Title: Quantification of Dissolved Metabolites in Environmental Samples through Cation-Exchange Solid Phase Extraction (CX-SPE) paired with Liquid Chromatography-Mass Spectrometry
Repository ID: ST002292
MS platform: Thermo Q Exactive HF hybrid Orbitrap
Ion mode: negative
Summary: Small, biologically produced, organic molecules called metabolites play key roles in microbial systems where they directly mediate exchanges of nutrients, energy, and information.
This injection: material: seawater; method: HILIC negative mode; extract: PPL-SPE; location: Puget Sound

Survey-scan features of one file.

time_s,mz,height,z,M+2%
661,152.082,3.6e4,-,-
663,310.903,1.5e5,-,-
663,61.036,5.6e4,-,-
663,156.951,3.7e4,-,-
664,76.003,9.0e4,-,-
664,227.105,5.3e4,-,-
664,233.067,4.3e4,-,-
665,223.074,4.0e4,-,-
665,341.088,3.8e4,-,-
665,137.940,2.3e5,-,-
665,227.464,4.6e4,-,-
666,292.892,1.6e5,-,-
666,115.014,3.7e4,-,-
667,139.006,1.6e5,-,-
667,61.017,1.3e5,-,-
668,155.946,2.5e5,-,-
668,313.932,8.8e4,-,-
668,209.009,4.0e4,-,-
669,127.039,5.3e4,-,-
671,96.984,2.4e5,-,-
671,235.954,1.1e5,-,-
671,234.922,1.0e5,-,-
671,61.010,4.9e4,-,-
672,91.021,8.0e4,-,-
675,137.940,2.5e5,-,-
675,109.941,6.2e4,-,-
675,258.922,4.3e4,-,-
676,129.055,1.1e5,-,-
677,61.027,6.2e4,-,-
677,212.016,4.9e4,-,-
677,95.219,4.0e4,-,-
677,61.011,4.0e4,-,-
679,141.066,3.8e4,-,-
682,76.987,5.4e4,-,-
682,218.068,4.2e4,-,-
682,97.003,3.9e4,-,-
682,124.001,3.6e4,-,-
683,61.017,1.4e5,-,-
683,395.006,3.7e4,-,-
685,350.045,5.0e4,-,-
685,560.876,3.9e4,-,-
686,108.045,5.1e4,-,-
686,187.081,3.6e4,-,-
687,373.024,1.4e5,-,-
688,108.019,2.5e5,-,-
688,94.004,1.1e5,-,-
688,104.024,8.5e4,-,-
688,117.020,7.6e4,-,-
688,126.030,4.6e4,-,-
688,108.032,4.6e4,-,-
688,190.062,3.9e4,-,-
689,310.878,3.6e4,-,-
693,114.935,1.0e5,-,-
694,127.980,5.6e4,-,-
695,199.025,3.9e4,-,-
695,273.062,3.7e4,-,-
696,61.003,7.3e4,-,-
696,93.018,5.6e4,-,-
696,146.045,4.7e4,-,-
696,138.940,4.6e4,-,-
696,227.093,4.0e4,-,-
696,251.105,3.7e4,-,-
697,92.049,1.6e5,-,-
697,210.059,1.5e5,-,-
697,113.060,4.8e4,-,-
698,84.027,7.9e4,-,-
698,171.971,7.8e4,-,-
698,132.029,6.2e4,-,-
698,76.987,5.4e4,-,-
698,223.074,5.1e4,-,-
698,113.023,4.7e4,-,-
698,219.089,4.4e4,-,-
698,242.105,4.1e4,-,-
698,240.089,4.0e4,-,-
698,158.055,3.7e4,-,-
699,201.040,1.1e5,-,-
699,127.980,1.0e5,-,-
699,171.029,7.6e4,-,-
699,139.032,5.5e4,-,-
699,227.461,4.6e4,-,-
699,211.062,4.1e4,-,-
700,255.100,6.3e4,-,-
700,212.019,5.8e4,-,-
700,170.046,4.8e4,-,-
700,167.053,3.9e4,-,-
700,82.960,3.8e4,-,-
700,114.935,1.2e5,-,-
700,156.056,1.1e5,-,-
700,211.025,9.4e4,-,-
700,196.063,8.0e4,-,-
700,143.035,6.5e4,-,-
700,94.962,5.2e4,-,-
702,121.040,2.0e5,-,-
702,194.906,1.7e5,-,-
702,135.067,9.3e4,-,-
702,188.057,8.0e4,-,-
702,111.008,6.0e4,-,-
702,188.094,5.3e4,-,-
702,131.043,5.1e4,-,-
702,188.083,4.5e4,-,-
702,119.035,4.5e4,-,-
702,220.084,4.5e4,-,-
702,115.050,4.4e4,-,-
702,172.051,4.0e4,-,-
702,141.066,3.9e4,-,-
702,123.067,3.7e4,-,-
702,156.041,3.6e4,-,-
703,212.132,6.2e4,-,-
703,68.024,5.1e4,-,-
703,311.902,3.7e4,-,-
704,101.060,1.3e5,-,-
704,164.035,3.6e4,-,-
704,99.044,9.4e4,-,-
704,121.059,5.0e4,-,-
704,164.065,4.5e4,-,-
704,148.112,4.4e4,-,-
704,231.051,4.2e4,-,-
704,229.035,3.7e4,-,-
705,61.017,2.0e5,-,-
705,145.983,4.8e4,-,-
705,364.890,4.4e4,-,-
705,112.014,3.6e4,-,-
706,139.006,1.5e5,-,-
706,211.912,5.7e4,-,-
706,94.931,5.6e4,-,-
706,95.028,3.8e4,-,-
706,108.995,3.6e4,-,-
707,322.887,8.0e4,-,-
707,119.946,5.1e4,-,-
707,227.464,4.8e4,-,-
709,141.000,1.2e5,-,-
709,353.150,5.7e4,-,-
709,61.009,4.6e4,-,-
710,377.086,3.9e4,-,-
711,283.629,4.7e4,-,-
711,139.937,4.5e4,-,-
711,135.019,4.5e4,-,-
711,160.070,4.4e4,-,-
712,76.003,8.4e4,-,-
714,61.027,7.3e4,-,-
714,61.004,6.8e4,-,-
714,212.016,4.1e4,-,-
715,267.073,5.0e4,-,-
715,228.070,3.9e4,-,-
716,156.943,1.8e5,-,-
716,292.892,1.3e5,-,-
716,341.110,1.1e5,-,-
716,212.020,7.3e4,-,-
716,151.070,3.8e4,-,-
717,226.073,5.0e4,-,-
717,300.905,4.9e4,-,-
717,183.030,4.9e4,-,-
717,113.060,4.2e4,-,-
717,209.009,3.8e4,-,-
718,119.035,4.3e4,-,-
718,238.085,3.7e4,-,-
719,139.006,1.3e5,-,-
719,230.068,4.3e4,-,-
720,61.036,6.6e4,-,-
720,61.005,5.8e4,-,-
720,216.922,4.5e4,-,-
720,138.940,4.3e4,-,-
722,61.009,4.1e4,-,-
723,194.940,1.6e5,-,-
723,94.997,5.9e4,-,-
723,244.084,3.8e4,-,-
724,122.035,2.4e5,-,-
724,218.105,4.7e4,-,-
726,189.040,9.5e4,-,-
726,61.998,6.6e4,-,-
728,141.030,3.7e4,-,-
729,148.952,1.1e5,-,-
729,350.870,3.8e4,-,-
730,234.933,6.6e4,-,-
730,94.963,4.9e4,-,-
730,256.915,4.5e4,-,-
730,227.461,4.2e4,-,-
730,268.902,3.6e4,-,-
731,211.074,5.8e4,-,-
731,252.101,4.5e4,-,-
732,181.014,2.5e5,-,-
732,139.006,1.3e5,-,-
732,114.935,1.0e5,-,-
732,169.051,8.4e4,-,-
732,172.051,5.7e4,-,-
732,182.047,5.7e4,-,-
732,158.055,5.0e4,-,-
732,132.038,4.9e4,-,-
732,227.105,4.3e4,-,-
732,428.851,4.1e4,-,-
732,74.961,3.7e4,-,-
733,78.958,6.1e4,-,-
733,218.068,3.8e4,-,-
737,137.024,4.7e4,-,-
738,144.975,9.9e4,-,-
739,159.029,1.5e5,-,-
739,139.006,1.2e5,-,-
740,114.935,8.0e4,-,-
740,217.035,5.0e4,-,-
741,80.974,4.4e4,-,-
742,61.017,2.3e5,-,-
742,136.991,3.6e4,-,-
743,140.046,1.1e5,-,-
743,187.025,9.1e4,-,-
743,218.068,6.8e4,-,-
743,108.044,5.1e4,-,-
743,227.464,4.0e4,-,-
744,139.006,1.1e5,-,-
744,114.935,1.2e5,-,-
744,148.033,4.2e4,-,-
745,155.035,8.8e4,-,-
746,115.039,1.0e5,-,-
746,177.040,9.7e4,-,-
746,252.101,3.8e4,-,-
747,61.017,1.2e5,-,-
749,61.004,4.8e4,-,-
749,94.997,4.3e4,-,-
750,246.898,4.0e4,-,-
750,169.014,3.7e4,-,-
751,125.023,1.6e5,-,-
751,212.017,4.9e4,-,-
752,111.044,5.4e4,-,-
753,141.000,7.7e4,-,-
754,61.027,6.5e4,-,-
756,481.096,7.7e4,-,-
756,129.018,5.6e4,-,-
758,201.040,7.5e4,-,-
759,397.114,9.8e4,-,-
759,230.105,7.9e4,-,-
759,115.029,5.6e4,-,-
759,241.084,5.4e4,-,-
759,415.142,5.0e4,-,-
759,94.962,4.3e4,-,-
759,503.078,3.9e4,-,-
760,391.124,1.7e5,-,-
760,146.055,7.0e4,-,-
760,374.129,4.5e4,-,-
760,399.155,4.2e4,-,-
760,187.082,3.7e4,-,-
761,104.024,7.5e4,-,-
761,143.026,4.5e4,-,-
762,158.046,1.0e5,-,-
762,204.089,9.5e4,-,-
762,228.089,9.2e4,-,-
762,92.032,6.7e4,-,-
762,224.094,6.5e4,-,-
762,388.123,6.4e4,-,-
762,176.082,5.7e4,-,-
762,226.073,5.3e4,-,-
762,242.105,4.5e4,-,-
762,149.035,4.3e4,-,-
762,197.083,4.3e4,-,-
762,219.089,3.8e4,-,-
762,137.071,3.8e4,-,-
762,137.054,3.8e4,-,-
763,120.037,1.5e5,-,-
763,102.027,1.1e5,-,-
763,98.035,8.8e4,-,-
763,166.062,7.7e4,-,-
763,200.057,6.3e4,-,-
763,123.048,6.2e4,-,-
763,158.035,6.2e4,-,-
763,176.046,5.1e4,-,-
763,116.034,4.5e4,-,-
763,230.068,3.9e4,-,-
764,119.043,3.9e4,-,-
765,99.008,5.5e4,-,-
766,114.935,1.1e5,-,-
766,192.998,9.0e4,-,-
767,61.010,3.9e4,-,-
768,170.009,8.0e4,-,-
772,114.935,1.0e5,-,-
772,61.017,9.9e4,-,-
772,93.017,3.9e4,-,-
773,76.003,5.8e4,-,-
773,115.014,4.8e4,-,-
775,166.014,3.9e4,-,-
775,78.973,3.6e4,-,-
776,61.017,1.7e5,-,-
776,217.035,4.2e4,-,-
776,218.105,3.9e4,-,-
777,164.035,3.9e4,-,-
777,158.055,3.7e4,-,-
778,212.017,6.0e4,-,-
778,145.014,5.4e4,-,-
778,195.030,4.3e4,-,-
778,122.054,4.0e4,-,-
779,69.008,1.3e5,-,-
779,182.009,1.1e5,-,-
779,188.057,9.0e4,-,-
779,143.035,6.1e4,-,-
779,94.040,6.1e4,-,-
779,196.025,5.0e4,-,-
779,257.116,4.3e4,-,-
779,135.038,4.1e4,-,-
780,125.899,7.0e4,-,-
780,61.036,5.5e4,-,-
780,61.010,3.9e4,-,-
780,191.019,3.8e4,-,-
781,169.051,6.0e4,-,-
782,175.024,9.0e4,-,-
782,212.133,5.1e4,-,-
784,146.046,4.2e4,-,-
785,122.024,3.7e4,-,-
786,211.062,3.8e4,-,-
788,61.996,2.5e5,-,-
788,170.046,5.5e4,-,-
788,212.019,5.4e4,-,-
788,119.946,4.7e4,-,-
788,251.105,3.7e4,-,-
789,82.960,3.8e4,-,-
791,111.019,1.4e5,-,-
791,139.006,1.0e5,-,-
791,135.030,7.9e4,-,-
791,192.914,5.1e4,-,-
791,201.089,4.6e4,-,-
794,212.131,5.0e4,-,-
794,246.057,3.6e4,-,-
795,194.912,3.7e4,-,-
796,115.003,2.2e5,-,-
796,61.017,1.8e5,-,-
796,147.029,1.2e5,-,-
796,61.002,5.6e4,-,-
797,149.054,4.3e4,-,-
797,212.016,4.1e4,-,-
797,211.912,3.9e4,-,-
798,115.050,3.9e4,-,-
799,163.024,8.8e4,-,-
799,212.018,5.7e4,-,-
800,121.029,2.1e5,-,-
800,150.980,5.0e4,-,-
800,207.089,3.6e4,-,-
801,61.027,6.1e4,-,-
802,164.065,5.4e4,-,-
802,206.163,4.8e4,-,-
802,61.010,4.2e4,-,-
802,168.077,4.0e4,-,-
803,61.996,2.5e5,-,-
803,334.897,1.5e5,-,-
803,166.062,1.1e5,-,-
803,164.046,9.4e4,-,-
803,204.913,7.9e4,-,-
803,137.046,6.4e4,-,-
803,199.074,5.6e4,-,-
803,93.045,4.9e4,-,-
803,117.020,4.8e4,-,-
803,135.019,4.7e4,-,-
804,133.040,1.5e5,-,-
804,139.006,1.1e5,-,-
804,120.019,8.8e4,-,-
804,179.057,6.3e4,-,-
804,97.028,5.8e4,-,-
804,112.039,5.5e4,-,-
804,182.047,4.5e4,-,-
805,166.022,7.5e4,-,-
805,440.861,4.1e4,-,-
807,116.928,2.2e5,-,-
807,134.017,8.6e4,-,-
807,212.134,3.9e4,-,-
809,181.014,1.1e5,-,-
810,146.965,1.0e5,-,-
811,294.904,1.9e5,-,-
812,152.986,5.3e4,-,-
814,400.869,1.0e5,-,-
814,137.054,3.9e4,-,-
815,108.032,4.1e4,-,-
815,121.059,3.8e4,-,-
816,212.131,4.9e4,-,-
816,180.926,4.7e4,-,-
818,180.958,6.8e4,-,-
818,141.066,5.1e4,-,-
819,243.100,6.4e4,-,-
819,110.071,3.6e4,-,-
820,139.975,4.2e4,-,-
820,227.464,3.9e4,-,-
822,229.085,5.9e4,-,-
822,172.070,5.1e4,-,-
822,148.062,4.9e4,-,-
822,97.003,4.1e4,-,-
822,240.089,3.9e4,-,-
823,310.878,6.6e4,-,-
824,114.935,1.0e5,-,-
824,136.942,6.1e4,-,-
825,166.957,1.3e5,-,-
825,140.965,5.6e4,-,-
825,212.133,5.0e4,-,-
825,147.056,4.9e4,-,-
826,281.052,8.6e4,-,-
827,139.006,9.4e4,-,-
827,61.003,7.0e4,-,-
827,61.009,3.7e4,-,-
829,61.027,4.9e4,-,-
831,244.906,7.7e4,-,-
831,350.870,5.4e4,-,-
831,138.941,3.7e4,-,-
832,188.939,2.6e5,-,-
832,61.996,2.5e5,-,-
832,268.925,7.1e4,-,-
832,75.993,3.8e4,-,-
832,286.891,3.7e4,-,-
